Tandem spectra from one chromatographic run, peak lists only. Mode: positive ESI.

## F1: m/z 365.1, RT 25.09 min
363.1 (1000), 363.3 (37), 365.1 (697)

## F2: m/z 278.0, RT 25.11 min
276.1 (1000), 278.2 (590)

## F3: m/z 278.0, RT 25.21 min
276.2 (1000), 278.2 (917)

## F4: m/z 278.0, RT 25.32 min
276.0 (1000), 276.2 (231), 277.9 (255), 278.2 (573)

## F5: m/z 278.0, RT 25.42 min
276.0 (1000), 276.2 (161), 278.0 (323)

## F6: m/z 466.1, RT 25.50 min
465.1 (267), 466.0 (42), 466.2 (1000)

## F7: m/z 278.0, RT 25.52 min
276.2 (1000), 276.5 (160), 278.1 (657), 278.3 (102)

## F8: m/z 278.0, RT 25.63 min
276.2 (648), 276.5 (311), 278.1 (1000)

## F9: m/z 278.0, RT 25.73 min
276.0 (28), 276.3 (358), 276.5 (108), 278.1 (1000)

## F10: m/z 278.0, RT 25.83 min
275.9 (190), 276.1 (166), 278.2 (1000)

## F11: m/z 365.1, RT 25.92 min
363.0 (198), 363.3 (47), 365.0 (203), 365.2 (1000)

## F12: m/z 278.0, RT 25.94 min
275.9 (181), 276.1 (140), 278.1 (1000), 278.3 (414)

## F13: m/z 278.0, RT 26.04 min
275.9 (159), 276.2 (116), 278.0 (1000), 278.3 (547)

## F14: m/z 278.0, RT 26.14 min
275.9 (230), 276.2 (164), 278.1 (1000), 278.3 (215),
278.4 (88)

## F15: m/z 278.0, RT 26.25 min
276.2 (78), 278.1 (1000)

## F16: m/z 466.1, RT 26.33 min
465.3 (410), 466.1 (1000)

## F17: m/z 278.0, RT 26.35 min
276.1 (289), 278.1 (1000)

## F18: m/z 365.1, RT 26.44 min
363.7 (130), 364.1 (554), 364.8 (78), 365.1 (1000),
365.3 (105)

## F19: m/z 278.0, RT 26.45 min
276.1 (1000), 277.9 (321)

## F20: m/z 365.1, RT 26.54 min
363.2 (497), 364.8 (86), 365.1 (1000), 365.3 (134)

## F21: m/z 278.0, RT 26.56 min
276.1 (682), 277.6 (208), 278.1 (1000)

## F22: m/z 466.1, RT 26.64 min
465.2 (339), 465.4 (1000), 465.7 (977), 466.2 (514)

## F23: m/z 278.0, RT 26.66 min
276.1 (867), 277.6 (214), 278.1 (1000)

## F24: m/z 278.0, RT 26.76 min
276.1 (552), 278.0 (1000), 278.3 (294)

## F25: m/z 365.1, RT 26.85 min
363.2 (169), 364.7 (98), 365.4 (1000)

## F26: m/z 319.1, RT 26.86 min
317.1 (203), 319.1 (1000)

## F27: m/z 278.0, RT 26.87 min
276.1 (270), 278.1 (1000), 278.3 (22)

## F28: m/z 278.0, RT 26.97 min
275.9 (151), 276.2 (873), 276.4 (73), 278.1 (1000)

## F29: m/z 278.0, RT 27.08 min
275.9 (240), 276.2 (854), 276.4 (142), 278.1 (1000)

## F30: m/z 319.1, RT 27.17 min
317.2 (1000), 319.2 (494)

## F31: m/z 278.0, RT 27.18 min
276.1 (729), 278.1 (1000)

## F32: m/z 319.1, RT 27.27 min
316.8 (558), 317.2 (946), 319.2 (1000)

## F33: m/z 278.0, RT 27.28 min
276.1 (1000), 278.0 (656), 278.2 (209)

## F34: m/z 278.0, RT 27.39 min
276.0 (495), 276.2 (57), 278.1 (1000), 278.2 (255)

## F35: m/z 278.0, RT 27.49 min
276.1 (95), 278.1 (1000), 278.3 (198)

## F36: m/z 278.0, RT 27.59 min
276.1 (91), 278.1 (1000), 278.2 (114)

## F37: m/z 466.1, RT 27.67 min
464.4 (554), 466.0 (925), 466.3 (1000)

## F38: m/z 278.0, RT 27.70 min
276.2 (203), 276.5 (96), 278.1 (1000), 278.2 (206)

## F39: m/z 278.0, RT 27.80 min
275.8 (105), 276.1 (282), 276.3 (163), 276.5 (166),
278.1 (1000), 278.3 (161)

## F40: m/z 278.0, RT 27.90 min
275.8 (141), 276.1 (448), 276.2 (122), 278.1 (1000),
278.3 (500)

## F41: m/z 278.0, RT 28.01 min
276.2 (702), 276.4 (98), 278.2 (1000)

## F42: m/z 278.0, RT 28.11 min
276.2 (671), 276.5 (73), 278.1 (1000), 278.3 (63)

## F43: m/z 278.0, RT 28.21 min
275.4 (320), 276.2 (245), 278.1 (1000), 278.2 (254)

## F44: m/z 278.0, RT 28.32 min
275.4 (327), 276.1 (608), 276.4 (241), 278.1 (1000),
278.2 (623)

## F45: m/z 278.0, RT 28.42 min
276.1 (814), 276.4 (264), 278.0 (1000), 278.3 (344)

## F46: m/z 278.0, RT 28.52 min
276.3 (407), 278.1 (1000), 278.2 (163)

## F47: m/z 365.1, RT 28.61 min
362.6 (110), 365.2 (1000)

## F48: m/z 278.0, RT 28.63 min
276.2 (303), 278.1 (1000)

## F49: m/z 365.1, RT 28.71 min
362.6 (147), 363.3 (303), 365.2 (1000)

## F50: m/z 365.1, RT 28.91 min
363.0 (180), 363.2 (567), 365.2 (1000)

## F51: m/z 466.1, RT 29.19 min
464.1 (672), 464.3 (187), 466.0 (1000), 466.3 (231)

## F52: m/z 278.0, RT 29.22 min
276.1 (22), 278.0 (1000), 278.1 (128)

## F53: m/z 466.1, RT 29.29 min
464.2 (1000), 466.0 (576), 466.3 (273)

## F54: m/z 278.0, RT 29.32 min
276.1 (152), 278.0 (1000), 278.2 (190)

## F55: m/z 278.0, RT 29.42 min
276.2 (62), 278.0 (1000)

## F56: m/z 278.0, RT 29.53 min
276.2 (312), 278.0 (1000), 278.1 (199)

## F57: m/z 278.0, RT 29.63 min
276.2 (602), 277.9 (1000), 278.1 (681)

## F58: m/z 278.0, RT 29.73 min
276.1 (211), 278.1 (1000)

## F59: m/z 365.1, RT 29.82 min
364.9 (243), 365.2 (1000)

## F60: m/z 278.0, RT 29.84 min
276.1 (617), 276.5 (57), 278.0 (1000), 278.2 (185)

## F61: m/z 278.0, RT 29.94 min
275.6 (117), 276.1 (1000), 278.0 (433), 278.2 (855)

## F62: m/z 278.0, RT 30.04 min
275.6 (76), 276.1 (288), 276.2 (41), 278.1 (1000)

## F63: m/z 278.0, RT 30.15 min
276.2 (177), 278.1 (1000), 278.2 (214), 278.4 (189)

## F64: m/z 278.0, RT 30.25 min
276.0 (231), 276.2 (63), 278.0 (1000), 278.2 (349)

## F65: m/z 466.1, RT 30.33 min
465.2 (173), 466.2 (773), 466.6 (1000)

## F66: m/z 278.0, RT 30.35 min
276.1 (321), 277.9 (1000), 278.2 (689)

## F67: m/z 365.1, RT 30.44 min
363.1 (147), 365.2 (1000)

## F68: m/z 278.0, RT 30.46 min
276.1 (302), 276.4 (83), 278.1 (1000)

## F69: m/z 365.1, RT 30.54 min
363.1 (118), 365.1 (1000), 365.3 (30)

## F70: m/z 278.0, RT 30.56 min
276.1 (517), 276.4 (162), 278.2 (1000)

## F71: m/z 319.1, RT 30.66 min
317.1 (1000), 318.8 (708), 319.2 (813)

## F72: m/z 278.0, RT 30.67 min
275.9 (139), 276.3 (670), 278.2 (1000)

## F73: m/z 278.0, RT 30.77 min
275.6 (189), 275.9 (214), 276.3 (1000), 278.0 (938),
278.4 (836)

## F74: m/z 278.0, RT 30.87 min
275.6 (115), 276.1 (200), 278.0 (640), 278.2 (1000)

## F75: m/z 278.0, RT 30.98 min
276.0 (72), 276.3 (106), 278.0 (1000), 278.2 (545)

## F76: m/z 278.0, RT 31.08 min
276.0 (134), 276.3 (89), 277.7 (100), 278.0 (1000),
278.2 (732)

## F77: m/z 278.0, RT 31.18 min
276.1 (629), 277.7 (92), 278.2 (1000)

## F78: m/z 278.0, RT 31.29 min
276.1 (1000), 278.1 (653)

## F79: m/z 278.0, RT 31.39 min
276.1 (1000), 278.1 (992)

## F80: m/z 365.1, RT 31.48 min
364.2 (438), 365.2 (1000)

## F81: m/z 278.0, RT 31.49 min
276.2 (49), 278.2 (1000)

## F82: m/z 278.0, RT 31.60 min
275.0 (73), 276.1 (162), 277.7 (49), 278.1 (1000)

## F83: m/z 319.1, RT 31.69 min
317.2 (1000), 319.1 (498)

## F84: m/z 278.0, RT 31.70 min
275.0 (87), 276.1 (146), 277.7 (51), 278.0 (1000),
278.3 (152)

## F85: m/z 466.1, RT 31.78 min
464.1 (1000), 466.3 (527)

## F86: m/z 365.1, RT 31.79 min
363.3 (177), 365.2 (1000)

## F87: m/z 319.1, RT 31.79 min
317.2 (243), 319.2 (1000)

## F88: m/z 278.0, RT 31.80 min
276.7 (18), 277.1 (1000), 277.5 (76), 278.0 (208),
278.3 (76)

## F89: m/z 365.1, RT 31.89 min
363.3 (745), 365.3 (1000)

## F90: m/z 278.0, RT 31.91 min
276.1 (533), 276.4 (341), 278.0 (829), 278.3 (1000)

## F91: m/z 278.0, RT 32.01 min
276.2 (924), 276.4 (529), 278.0 (1000), 278.3 (809)

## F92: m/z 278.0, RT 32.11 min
276.2 (658), 278.2 (1000)

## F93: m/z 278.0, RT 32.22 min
276.2 (278), 277.9 (75), 278.2 (1000)

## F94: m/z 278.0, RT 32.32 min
276.2 (84), 278.1 (1000)

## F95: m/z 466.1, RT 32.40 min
464.1 (1000)

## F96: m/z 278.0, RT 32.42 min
276.2 (161), 278.1 (1000), 278.2 (131)

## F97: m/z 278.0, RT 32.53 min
276.2 (97), 278.2 (1000)

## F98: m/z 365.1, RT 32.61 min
363.1 (13), 365.1 (1000), 365.4 (316)

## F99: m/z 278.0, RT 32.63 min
276.2 (264), 278.0 (1000), 278.2 (478)

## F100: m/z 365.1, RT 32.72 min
362.9 (150), 363.2 (252), 365.2 (1000), 365.4 (220)

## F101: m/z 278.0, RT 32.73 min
276.2 (939), 278.0 (1000), 278.2 (446), 278.3 (62)

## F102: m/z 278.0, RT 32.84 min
276.1 (1000), 278.2 (757), 278.4 (38)

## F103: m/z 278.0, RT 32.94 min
276.2 (563), 278.1 (1000)

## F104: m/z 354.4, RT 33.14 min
139.3 (139), 197.2 (146), 225.2 (143), 259.1 (161),
295.2 (203), 307.3 (201), 309.1 (179), 331.3 (1000),
335.2 (595), 354.3 (367)

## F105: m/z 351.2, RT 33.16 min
149.0 (505), 155.0 (485), 293.4 (513), 304.2 (365),
315.2 (365), 316.0 (357), 317.2 (496), 333.2 (866),
334.2 (1000), 351.0 (742)

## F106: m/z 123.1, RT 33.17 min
95.9 (1), 123.3 (1000)

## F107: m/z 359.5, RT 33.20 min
123.3 (24), 175.1 (21), 313.6 (38), 317.3 (26),
331.2 (120), 331.6 (19), 341.4 (53), 342.5 (60),
359.3 (1000), 359.7 (123)

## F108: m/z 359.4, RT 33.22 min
157.3 (57), 311.2 (43), 331.2 (259), 331.6 (31),
336.2 (35), 359.3 (1000), 359.8 (109)

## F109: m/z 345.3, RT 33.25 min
125.2 (150), 167.1 (177), 175.2 (167), 256.2 (221),
271.0 (841), 271.4 (148), 327.2 (1000), 327.5 (157),
345.0 (673), 345.4 (186)

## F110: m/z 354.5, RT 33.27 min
265.1 (94), 279.1 (82), 295.2 (109), 313.3 (327),
317.2 (128), 331.3 (1000), 331.7 (224), 332.4 (84),
335.2 (389), 354.2 (276)

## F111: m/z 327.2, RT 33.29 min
151.2 (1000), 151.6 (74), 152.2 (526), 152.6 (35),
161.2 (524), 165.1 (286), 266.3 (886), 266.8 (75),
309.3 (234)

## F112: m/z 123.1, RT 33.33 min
96.0 (1), 123.3 (1000)

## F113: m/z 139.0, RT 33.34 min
95.5 (84), 96.5 (21), 97.5 (70), 97.8 (38),
111.2 (46), 111.6 (15), 121.3 (79), 121.6 (16),
135.0 (36), 139.2 (1000)

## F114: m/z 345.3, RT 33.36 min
99.4 (266), 137.1 (442), 197.1 (301), 238.1 (206),
269.2 (304), 271.0 (767), 311.2 (413), 327.2 (667),
328.2 (357), 345.1 (1000)

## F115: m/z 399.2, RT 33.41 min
193.1 (303), 267.0 (309), 269.0 (381), 295.1 (801),
329.2 (339), 340.3 (433), 363.2 (1000), 363.6 (324),
380.3 (371), 381.2 (499)

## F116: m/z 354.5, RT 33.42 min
223.0 (79), 235.2 (118), 253.1 (82), 293.1 (82),
307.2 (79), 313.4 (198), 331.3 (1000), 331.7 (140),
335.2 (192), 354.4 (216)

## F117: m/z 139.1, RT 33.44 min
93.6 (31), 95.5 (21), 97.5 (239), 97.9 (32),
111.4 (40), 112.5 (18), 121.3 (182), 121.7 (22),
122.2 (30), 139.2 (1000)

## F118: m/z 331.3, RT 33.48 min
128.9 (310), 129.4 (29), 331.3 (1000), 331.7 (89)

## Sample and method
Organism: Heteropterys umbellata
Mass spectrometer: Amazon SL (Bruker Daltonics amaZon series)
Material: leaves
Extract: 80% ethanol
Method: LC-MS/MS MRM positive mode, ion trap
Data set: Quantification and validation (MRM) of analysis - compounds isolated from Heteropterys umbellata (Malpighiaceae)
